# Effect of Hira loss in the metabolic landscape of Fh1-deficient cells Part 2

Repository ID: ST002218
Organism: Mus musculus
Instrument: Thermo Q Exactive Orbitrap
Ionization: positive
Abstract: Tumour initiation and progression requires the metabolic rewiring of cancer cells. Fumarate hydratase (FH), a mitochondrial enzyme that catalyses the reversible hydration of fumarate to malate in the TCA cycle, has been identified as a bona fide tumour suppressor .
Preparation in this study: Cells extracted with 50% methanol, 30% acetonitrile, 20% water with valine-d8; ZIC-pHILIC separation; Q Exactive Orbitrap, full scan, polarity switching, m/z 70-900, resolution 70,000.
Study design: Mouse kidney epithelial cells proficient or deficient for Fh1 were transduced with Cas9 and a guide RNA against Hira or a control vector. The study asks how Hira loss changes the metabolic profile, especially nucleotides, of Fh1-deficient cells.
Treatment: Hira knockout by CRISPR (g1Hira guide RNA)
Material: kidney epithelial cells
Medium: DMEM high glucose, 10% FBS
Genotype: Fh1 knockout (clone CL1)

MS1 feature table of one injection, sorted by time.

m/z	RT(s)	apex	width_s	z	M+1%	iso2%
287.149	1023	1.7e5	116	-	-	-
709.086	1024	1.5e5	10	-	-	-
332.999	1025	4.1e5	361	-	-	-
98.984	1027	8.3e5	20	-	-	-
174.992	1027	2.9e5	353	-	-	-
346.031	1031	3.4e5	216	-	-	-
763.090	1033	1.4e5	13	-	-	-
250.051	1036	5.4e5	98	-	-	-
708.944	1036	1.8e5	11	-	-	-
708.800	1036	1.8e5	19	-	-	-
763.402	1036	1.6e5	23	-	-	-
235.080	1037	3.7e5	122	-	-	-
142.948	1038	6.5e5	115	-	-	-
212.081	1041	1.4e5	9	-	-	-
149.023	1042	5.6e5	331	-	-	-
831.197	1042	1.6e5	17	-	-	-
708.872	1042	1.5e5	6	-	-	-
98.984	1043	8.3e5	14	-	-	-
256.165	1043	1.8e5	145	-	-	-
252.997	1044	8.0e5	388	-	-	-
277.199	1044	1.6e5	173	-	-	-
763.322	1044	1.5e5	27	-	-	-
107.070	1044	1.4e5	217	-	-	-
152.128	1048	1.5e5	127	-	-	-
132.077	1050	1.6e5	6	-	-	-
763.554	1051	1.4e5	8	-	-	-
98.984	1052	8.0e5	20	-	-	-
143.040	1052	1.9e5	106	-	-	-
830.779	1052	1.4e5	23	-	-	-
216.066	1053	2.2e5	122	-	-	-
300.195	1053	1.4e5	31	-	-	-
830.945	1055	1.4e5	15	-	-	-
186.944	1056	1.7e5	18	-	-	-
140.971	1056	1.7e5	31	-	-	-
164.930	1057	8.6e5	25	-	-	-
186.912	1057	4.9e5	8	-	-	-
204.922	1057	1.9e5	8	-	-	-
253.179	1057	1.7e5	122	-	-	-
89.107	1059	4.9e5	20	-	-	-
226.904	1059	4.7e5	6	-	-	-
266.897	1059	3.9e5	5	-	-	-
288.225	1059	2.6e5	180	-	-	-
292.908	1059	1.4e5	6	-	-	-
72.081	1060	4.4e5	32	-	-	-
147.168	1060	3.4e5	65	-	-	-
261.121	1060	2.0e5	111	-	-	-
425.214	1061	2.1e5	114	-	-	-
405.200	1061	1.8e5	14	-	-	-
173.078	1064	1.6e5	9	-	-	-
129.139	1065	6.3e5	180	-	-	-
296.051	1065	2.1e5	7	-	-	-
243.120	1065	1.5e5	13	-	-	-
215.125	1066	6.3e5	29	-	-	-
256.059	1066	3.3e5	7	-	-	-
253.059	1066	2.6e5	6	-	-	-
252.025	1066	2.5e5	7	-	-	-
112.112	1066	2.3e5	53	-	-	-
257.136	1066	1.6e5	20	-	-	-
213.036	1066	1.5e5	7	-	-	-
128.962	1069	1.2e6	18	-	-	-
128.912	1069	9.0e5	4	-	-	-
166.975	1069	5.0e5	21	-	-	-
236.073	1069	2.6e5	103	-	-	-
740.816	1069	2.2e5	15	-	-	-
106.972	1070	8.5e5	20	-	-	-
253.932	1070	4.0e5	16	-	-	-
823.293	1070	3.7e5	9	-	-	-
621.856	1070	3.3e5	10	-	-	-
583.810	1070	3.2e5	11	-	-	-
292.876	1070	3.1e5	6	-	-	-
885.295	1070	2.7e5	13	-	-	-
834.286	1070	2.5e5	7	-	-	-
234.819	1070	2.5e5	15	-	-	-
686.831	1070	2.3e5	13	-	-	-
358.881	1070	1.5e5	7	-	-	-
718.802	1071	7.9e5	11	-	-	-
234.905	1071	7.8e5	18	-	-	-
623.829	1071	7.7e5	13	-	-	-
813.775	1071	4.9e5	11	-	-	-
448.850	1071	4.5e5	14	-	-	-
572.851	1071	3.9e5	14	-	-	-
168.938	1071	3.8e5	21	-	-	-
250.949	1071	3.5e5	13	-	-	-
317.916	1071	3.5e5	6	-	-	-
302.905	1071	3.2e5	7	-	-	-
644.340	1071	2.9e5	11	-	-	-
352.984	1071	2.7e5	16	-	-	-
234.937	1071	2.6e5	14	-	-	-
79.021	1072	1.5e6	162	-	-	-
862.812	1072	1.4e6	15	-	-	-
309.203	1072	1.3e6	20	-	-	-
229.141	1072	1.3e6	26	1	9	-
764.739	1072	1.1e6	13	-	-	-
612.838	1072	1.1e6	11	-	-	-
169.980	1072	9.9e5	21	-	-	-
826.739	1072	9.4e5	13	-	-	-
875.775	1072	7.0e5	11	-	-	-
833.784	1072	6.9e5	11	-	-	-
209.973	1072	6.6e5	18	-	-	-
603.819	1072	5.6e5	10	-	-	-
789.820	1072	5.0e5	11	-	-	-
866.758	1072	4.2e5	15	-	-	-
645.810	1072	4.1e5	14	-	-	-
843.305	1072	3.7e5	14	-	-	-
801.313	1072	3.7e5	9	-	-	-
561.828	1072	3.5e5	11	-	-	-
667.792	1072	3.3e5	13	-	-	-
104.008	1072	2.8e5	11	-	-	-
316.921	1072	2.7e5	15	-	-	-
254.933	1072	2.4e5	13	-	-	-
70.316	1072	2.1e5	14	-	-	-
655.330	1072	1.4e5	11	-	-	-
758.820	1074	1.6e6	14	1	18	-
842.803	1074	1.5e6	11	1	17	-
674.838	1074	1.5e6	13	-	-	-
581.837	1074	1.0e6	11	-	-	-
742.757	1074	9.7e5	14	-	-	-
665.820	1074	9.5e5	11	-	-	-
590.856	1074	7.8e5	11	-	-	-
185.115	1074	7.6e5	19	-	-	-
157.083	1074	7.5e5	20	-	-	-
698.765	1074	7.1e5	14	-	-	-
656.802	1074	7.0e5	11	-	-	-
348.990	1074	6.8e5	20	-	-	-
102.974	1074	6.3e5	13	-	-	-
747.829	1074	6.0e5	14	-	-	-
541.820	1074	5.8e5	13	-	-	-
812.304	1074	5.7e5	10	-	-	-
105.042	1074	5.6e5	18	-	-	-
594.802	1074	5.5e5	13	-	-	-
559.856	1074	4.7e5	13	-	-	-
705.838	1074	4.5e5	8	-	-	-
855.767	1074	4.5e5	9	-	-	-
740.785	1074	4.5e5	5	-	-	-
539.847	1074	4.4e5	15	-	-	-
873.802	1074	4.4e5	9	-	-	-
831.812	1074	4.3e5	7	-	-	-
759.322	1074	4.3e5	10	2	65	-
865.285	1074	3.7e5	8	-	-	-
709.783	1074	3.2e5	11	-	-	-
804.758	1075	1.5e6	13	1	7	-
643.838	1075	1.4e6	11	-	-	-
780.802	1075	1.2e6	14	1	22	-
844.775	1075	1.1e6	11	-	-	-
895.785	1075	9.4e5	14	-	-	-
864.785	1075	9.4e5	14	1	13	-
398.885	1075	9.0e5	13	-	-	-
601.847	1075	8.9e5	13	-	-	-
634.820	1075	5.8e5	10	-	-	-
729.792	1075	5.5e5	8	-	-	-
854.295	1075	5.0e5	5	-	-	-
605.793	1075	4.6e5	7	-	-	-
686.331	1075	3.9e5	10	-	-	-
886.765	1075	3.7e5	8	-	-	-
866.725	1075	3.4e5	9	-	-	-
896.287	1075	3.4e5	10	-	-	-
751.774	1075	3.1e5	9	-	-	-
781.303	1075	2.8e5	13	2	92	-
227.125	1075	2.7e5	6	-	-	-
499.829	1075	2.0e5	9	-	-	-
79.647	1075	1.4e5	10	-	-	-
696.820	1076	1.2e6	11	-	-	-
707.811	1076	8.8e5	15	-	-	-
350.987	1076	7.9e5	19	-	-	-
749.802	1076	7.7e5	13	-	-	-
791.794	1076	6.8e5	13	-	-	-
802.782	1076	6.1e5	10	-	-	-
98.984	1076	5.5e5	8	-	-	-
234.879	1076	4.8e5	7	-	-	-
771.784	1076	4.3e5	11	-	-	-
770.311	1076	3.9e5	6	2	77	-
697.321	1076	3.8e5	11	-	-	-
687.801	1076	3.7e5	10	-	-	-
824.764	1076	3.6e5	9	-	-	-
717.330	1076	3.4e5	11	-	-	-
663.847	1076	3.4e5	14	-	-	-
168.923	1076	2.9e5	11	-	-	-
274.862	1076	2.8e5	9	-	-	-
675.339	1076	2.7e5	11	-	-	-
292.921	1076	2.7e5	11	-	-	-
848.719	1076	2.5e5	13	-	-	-
235.015	1076	2.5e5	15	-	-	-
168.967	1076	2.5e5	6	-	-	-
274.956	1076	1.5e5	11	-	-	-
236.933	1076	1.4e5	16	-	-	-
234.817	1076	1.4e5	8	-	-	-
815.748	1076	1.4e5	7	-	-	-
128.946	1077	1.3e6	14	-	-	-
128.993	1077	1.3e6	18	-	-	-
170.950	1077	8.0e5	15	-	-	-
128.963	1077	6.4e5	10	-	-	-
128.965	1077	4.0e5	19	-	-	-
550.838	1077	3.9e5	10	-	-	-
128.978	1077	3.0e5	10	-	-	-
528.855	1077	2.9e5	9	-	-	-
234.898	1077	2.7e5	8	-	-	-
171.099	1077	2.7e5	11	-	-	-
762.765	1077	2.6e5	8	-	-	-
142.966	1077	2.6e5	10	-	-	-
128.969	1079	1.4e6	9	-	-	-
128.971	1079	6.3e5	13	-	-	-
728.321	1079	3.8e5	5	-	-	-
519.838	1079	3.1e5	11	-	-	-
273.167	1079	3.1e5	30	-	-	-
186.957	1079	2.4e5	15	-	-	-
199.094	1079	2.1e5	15	-	-	-
248.931	1079	2.0e5	15	-	-	-
226.904	1080	3.0e5	9	-	-	-
310.207	1080	2.5e5	20	-	-	-
128.929	1080	2.4e5	6	-	-	-
253.059	1080	1.9e5	9	-	-	-
128.996	1080	1.9e5	13	-	-	-
128.976	1081	2.4e5	19	-	-	-
213.110	1081	1.7e5	28	-	-	-
128.981	1081	1.5e5	18	-	-	-
692.785	1082	4.0e5	5	-	-	-
714.767	1082	2.5e5	5	-	-	-
142.948	1082	2.1e5	9	-	-	-
128.834	1082	1.4e5	11	-	-	-
524.821	1084	8.5e5	6	-	-	-
586.821	1084	7.8e5	8	-	-	-
732.803	1084	6.8e5	6	-	-	-
502.812	1084	6.3e5	8	-	-	-
568.785	1084	6.1e5	5	-	-	-
670.803	1084	5.7e5	6	-	-	-
608.802	1084	5.6e5	5	-	-	-
630.784	1084	5.3e5	6	-	-	-
754.786	1084	4.3e5	5	-	-	-
816.786	1084	4.2e5	6	-	-	-
546.802	1084	3.9e5	6	-	-	-
710.822	1084	3.8e5	6	-	-	-
144.920	1084	3.0e5	9	-	-	-
838.768	1084	3.0e5	5	-	-	-
84.911	1084	2.7e5	11	-	-	-
436.841	1084	2.6e5	6	-	-	-
794.803	1084	2.6e5	5	-	-	-
652.766	1084	2.4e5	5	-	-	-
608.776	1084	2.2e5	5	-	-	-
674.748	1084	2.0e5	6	-	-	-
398.846	1084	1.5e5	6	-	-	-
243.120	1084	1.5e5	11	-	-	-
396.874	1085	1.5e6	8	-	-	-
480.857	1085	1.4e6	6	-	-	-
462.820	1085	1.3e6	6	-	-	-
224.912	1085	1.3e6	6	-	-	-
542.857	1085	1.3e6	6	-	-	-
440.838	1085	1.2e6	6	-	-	-
502.839	1085	1.2e6	6	-	-	-
564.839	1085	1.0e6	6	-	-	-
648.821	1085	9.5e5	6	-	-	-
98.984	1085	6.0e5	9	-	-	-
626.839	1085	4.4e5	6	-	-	-
228.007	1085	3.9e5	9	-	-	-
330.877	1085	3.8e5	6	-	-	-
374.866	1085	3.1e5	5	-	-	-
748.777	1085	2.8e5	8	-	-	-
642.813	1085	2.6e5	6	-	-	-
374.892	1085	2.5e5	6	-	-	-
726.794	1085	2.2e5	6	-	-	-
562.776	1085	1.9e5	5	-	-	-
498.829	1085	1.8e5	5	-	-	-
420.855	1085	1.4e5	5	-	-	-
412.822	1086	1.3e6	5	-	-	-
228.910	1086	1.1e6	8	-	-	-
434.830	1086	9.8e5	6	-	-	-
496.831	1086	9.7e5	6	-	-	-
558.831	1086	9.1e5	6	-	-	-
478.794	1086	7.5e5	5	-	-	-
518.812	1086	6.8e5	5	-	-	-
580.813	1086	6.8e5	5	-	-	-
456.812	1086	5.7e5	8	-	-	-
602.795	1086	4.7e5	5	-	-	-
664.795	1086	4.3e5	6	-	-	-
540.794	1086	3.6e5	5	-	-	-
624.776	1086	3.3e5	5	-	-	-
374.827	1086	3.1e5	5	-	-	-
518.787	1086	2.9e5	6	-	-	-
702.750	1086	2.6e5	6	-	-	-
458.875	1086	2.3e5	6	-	-	-
346.850	1086	2.1e5	5	-	-	-
640.750	1086	2.0e5	5	-	-	-
534.760	1086	1.9e5	5	-	-	-
314.890	1086	1.9e5	8	-	-	-
230.908	1086	1.4e5	5	-	-	-
412.848	1087	1.0e6	8	-	-	-
428.797	1087	7.5e5	6	-	-	-
308.856	1087	7.0e5	8	-	-	-
494.768	1087	5.1e5	6	-	-	-
596.787	1087	5.1e5	6	-	-	-
472.786	1087	4.5e5	6	-	-	-
240.886	1087	3.6e5	8	-	-	-
534.786	1087	3.6e5	6	-	-	-
680.769	1087	3.4e5	5	-	-	-
618.768	1087	2.7e5	5	-	-	-
474.849	1087	2.3e5	6	-	-	-
556.768	1087	2.1e5	8	-	-	-
764.750	1087	2.0e5	5	-	-	-
330.864	1087	2.0e5	8	-	-	-
658.787	1087	1.6e5	6	-	-	-
390.866	1087	1.6e5	8	-	-	-
742.768	1087	1.4e5	5	-	-	-
160.878	1087	1.3e5	10	-	-	-
388.803	1089	1.1e6	8	-	-	-
428.822	1089	1.0e6	8	-	-	-
284.876	1089	8.8e5	9	-	-	-
244.884	1089	8.8e5	10	-	-	-
574.805	1089	7.9e5	8	-	-	-
450.804	1089	6.7e5	8	-	-	-
512.805	1089	6.0e5	8	-	-	-
612.761	1089	4.9e5	8	-	-	-
368.819	1089	4.6e5	8	-	-	-
80.954	1089	4.0e5	13	-	-	-
160.894	1089	3.9e5	5	-	-	-
510.742	1089	3.9e5	6	-	-	-
488.760	1089	3.3e5	6	-	-	-
696.743	1089	3.3e5	6	-	-	-
634.742	1089	2.5e5	5	-	-	-
390.802	1089	2.4e5	9	-	-	-
490.823	1089	2.0e5	9	-	-	-
430.820	1089	1.9e5	8	-	-	-
144.937	1089	1.9e5	6	-	-	-
780.725	1089	1.9e5	6	-	-	-
592.777	1089	1.9e5	8	-	-	-
144.879	1089	1.8e5	9	-	-	-
656.724	1089	1.7e5	5	-	-	-
514.803	1089	1.7e5	8	-	-	-
160.892	1089	1.6e5	10	-	-	-
576.803	1089	1.6e5	6	-	-	-
572.742	1089	1.6e5	6	-	-	-
512.740	1089	1.5e5	4	-	-	-
122.945	1089	1.5e5	14	-	-	-
718.724	1089	1.5e5	8	-	-	-
430.794	1089	1.5e5	5	-	-	-
144.947	1089	1.4e5	5	-	-	-
344.840	1090	1.5e6	10	-	-	-
404.777	1090	6.1e5	9	-	-	-
590.779	1090	6.0e5	9	-	-	-
466.778	1090	5.4e5	9	-	-	-
528.779	1090	5.3e5	9	-	-	-
628.735	1090	4.7e5	9	-	-	-
444.771	1090	4.3e5	8	-	-	-
340.804	1090	3.9e5	9	-	-	-
550.760	1090	3.0e5	8	-	-	-
300.850	1090	2.9e5	9	-	-	-
346.838	1090	2.8e5	9	-	-	-
504.735	1090	2.7e5	8	-	-	-
566.734	1090	2.6e5	8	-	-	-
712.716	1090	2.6e5	8	-	-	-
650.716	1090	2.4e5	6	-	-	-
526.716	1090	2.3e5	8	-	-	-
406.775	1090	2.3e5	6	-	-	-
530.777	1090	2.1e5	8	-	-	-
306.883	1090	1.9e5	9	-	-	-
460.745	1090	1.9e5	9	-	-	-
614.759	1090	1.9e5	6	-	-	-
734.697	1090	1.8e5	6	-	-	-
674.760	1090	1.6e5	6	-	-	-
176.867	1090	1.5e5	10	-	-	-
546.751	1090	1.5e5	10	-	-	-
690.734	1090	1.4e5	5	-	-	-
468.776	1090	1.4e5	6	-	-	-
812.671	1090	1.4e5	5	-	-	-
260.857	1091	1.5e6	10	-	-	-
338.806	1091	1.4e6	9	-	-	-
382.796	1091	1.3e6	9	-	-	-
360.814	1091	1.1e6	9	-	-	-
444.796	1091	9.7e5	9	-	-	-
398.770	1091	6.2e5	8	-	-	-
460.770	1091	5.8e5	8	-	-	-
606.753	1091	5.3e5	9	-	-	-
325.177	1091	5.3e5	19	1	21	-
138.919	1091	4.1e5	11	-	-	-
544.753	1091	3.8e5	9	-	-	-
384.793	1091	3.4e5	9	-	-	-
644.709	1091	3.4e5	8	-	-	-
362.812	1091	3.3e5	9	-	-	-
262.856	1091	3.2e5	9	-	-	-
482.752	1091	3.2e5	8	-	-	-
322.858	1091	2.8e5	9	-	-	-
446.794	1091	2.7e5	8	-	-	-
506.797	1091	2.4e5	8	-	-	-
462.768	1091	2.3e5	8	-	-	-
728.691	1091	2.2e5	9	-	-	-
400.768	1091	2.1e5	8	-	-	-
522.770	1091	2.0e5	8	-	-	-
608.751	1091	1.9e5	9	-	-	-
406.840	1091	1.8e5	8	-	-	-
422.814	1091	1.7e5	8	-	-	-
750.672	1091	1.6e5	9	-	-	-
646.707	1091	1.5e5	8	-	-	-
96.928	1092	1.5e6	11	-	-	-
232.842	1092	1.1e6	9	-	-	-
276.831	1092	8.9e5	9	-	-	-
314.787	1092	8.8e5	9	-	-	-
354.780	1092	6.0e5	9	-	-	-
364.964	1092	5.0e5	23	-	-	-
376.788	1092	4.6e5	9	-	-	-
180.871	1092	3.7e5	10	-	-	-
420.751	1092	3.6e5	9	-	-	-
316.785	1092	3.5e5	9	-	-	-
